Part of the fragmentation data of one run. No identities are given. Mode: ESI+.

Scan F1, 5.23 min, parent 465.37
m/z 361.350 intensidad 8
m/z 377.346 intensidad 11
m/z 389.337 intensidad 13
m/z 391.256 intensidad 21
m/z 403.257 intensidad 15
m/z 405.224 intensidad 32
m/z 419.343 intensidad 8
m/z 421.244 intensidad 31
m/z 433.247 intensidad 100
m/z 447.328 intensidad 65

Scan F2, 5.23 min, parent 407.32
m/z 331.277 intensidad 11
m/z 333.167 intensidad 23
m/z 345.192 intensidad 14
m/z 347.287 intensidad 28
m/z 363.258 intensidad 32
m/z 375.279 intensidad 100
m/z 376.412 intensidad 14
m/z 379.151 intensidad 9
m/z 389.215 intensidad 88
m/z 390.225 intensidad 11

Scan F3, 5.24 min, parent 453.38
m/z 322.375 intensidad 15
m/z 365.277 intensidad 11
m/z 379.215 intensidad 31
m/z 393.217 intensidad 50
m/z 409.233 intensidad 23
m/z 417.299 intensidad 8
m/z 421.225 intensidad 93
m/z 422.271 intensidad 20
m/z 435.360 intensidad 100
m/z 436.339 intensidad 11

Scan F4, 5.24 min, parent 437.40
m/z 333.337 intensidad 13
m/z 349.195 intensidad 12
m/z 363.323 intensidad 28
m/z 377.216 intensidad 45
m/z 393.353 intensidad 33
m/z 405.258 intensidad 100
m/z 406.362 intensidad 21
m/z 409.379 intensidad 11
m/z 419.264 intensidad 82
m/z 420.334 intensidad 27

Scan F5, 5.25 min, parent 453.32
m/z 322.355 intensidad 15
m/z 379.296 intensidad 9
m/z 393.266 intensidad 13
m/z 409.306 intensidad 11
m/z 417.397 intensidad 5
m/z 421.232 intensidad 43
m/z 422.294 intensidad 8
m/z 425.331 intensidad 4
m/z 435.374 intensidad 100
m/z 436.296 intensidad 6

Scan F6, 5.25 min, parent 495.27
m/z 363.371 intensidad 6
m/z 407.323 intensidad 7
m/z 419.403 intensidad 5
m/z 421.260 intensidad 20
m/z 433.355 intensidad 13
m/z 435.241 intensidad 27
m/z 451.328 intensidad 22
m/z 459.239 intensidad 7
m/z 463.250 intensidad 100
m/z 477.336 intensidad 56

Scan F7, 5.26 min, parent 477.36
m/z 349.243 intensidad 8
m/z 389.294 intensidad 7
m/z 401.248 intensidad 7
m/z 403.258 intensidad 17
m/z 415.299 intensidad 16
m/z 417.339 intensidad 27
m/z 433.335 intensidad 37
m/z 441.265 intensidad 14
m/z 445.228 intensidad 100
m/z 459.235 intensidad 65

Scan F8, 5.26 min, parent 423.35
m/z 319.399 intensidad 14
m/z 335.072 intensidad 13
m/z 349.277 intensidad 27
m/z 363.304 intensidad 52
m/z 364.324 intensidad 17
m/z 379.404 intensidad 19
m/z 391.225 intensidad 100
m/z 392.350 intensidad 27
m/z 405.279 intensidad 70
m/z 406.243 intensidad 31

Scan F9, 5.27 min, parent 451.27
m/z 347.388 intensidad 14
m/z 377.383 intensidad 15
m/z 389.288 intensidad 10
m/z 391.225 intensidad 48
m/z 392.317 intensidad 14
m/z 407.354 intensidad 20
m/z 419.242 intensidad 100
m/z 420.251 intensidad 17
m/z 433.245 intensidad 70
m/z 434.345 intensidad 13

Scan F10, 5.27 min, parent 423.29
m/z 335.251 intensidad 7
m/z 349.283 intensidad 13
m/z 361.288 intensidad 10
m/z 363.242 intensidad 25
m/z 373.259 intensidad 8
m/z 379.297 intensidad 22
m/z 391.195 intensidad 100
m/z 392.242 intensidad 12
m/z 405.218 intensidad 62
m/z 406.282 intensidad 12

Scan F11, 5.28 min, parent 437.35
m/z 349.127 intensidad 14
m/z 363.263 intensidad 18
m/z 375.347 intensidad 14
m/z 377.236 intensidad 37
m/z 378.294 intensidad 11
m/z 393.288 intensidad 33
m/z 405.263 intensidad 100
m/z 406.336 intensidad 25
m/z 419.283 intensidad 64
m/z 420.341 intensidad 21

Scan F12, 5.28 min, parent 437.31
m/z 349.281 intensidad 12
m/z 363.316 intensidad 11
m/z 375.319 intensidad 18
m/z 377.403 intensidad 22
m/z 378.218 intensidad 14
m/z 393.277 intensidad 27
m/z 405.208 intensidad 100
m/z 406.252 intensidad 26
m/z 419.211 intensidad 75
m/z 420.326 intensidad 16

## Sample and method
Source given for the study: uncultured eukaryote
MS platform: LTQ XL
Preparation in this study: Seawater dissolved organic matter extracted on PPL resin, eluted with methanol; LTQ XL mass spectrometry.
Method: LTQ XL
Material: marine dissolved organic matter from seawater
Setting: pier seawater
Extract: PPL resin solid-phase extraction, methanol eluate
Dataset: SIO Pierwater Marine DOM extract by PPL Resin
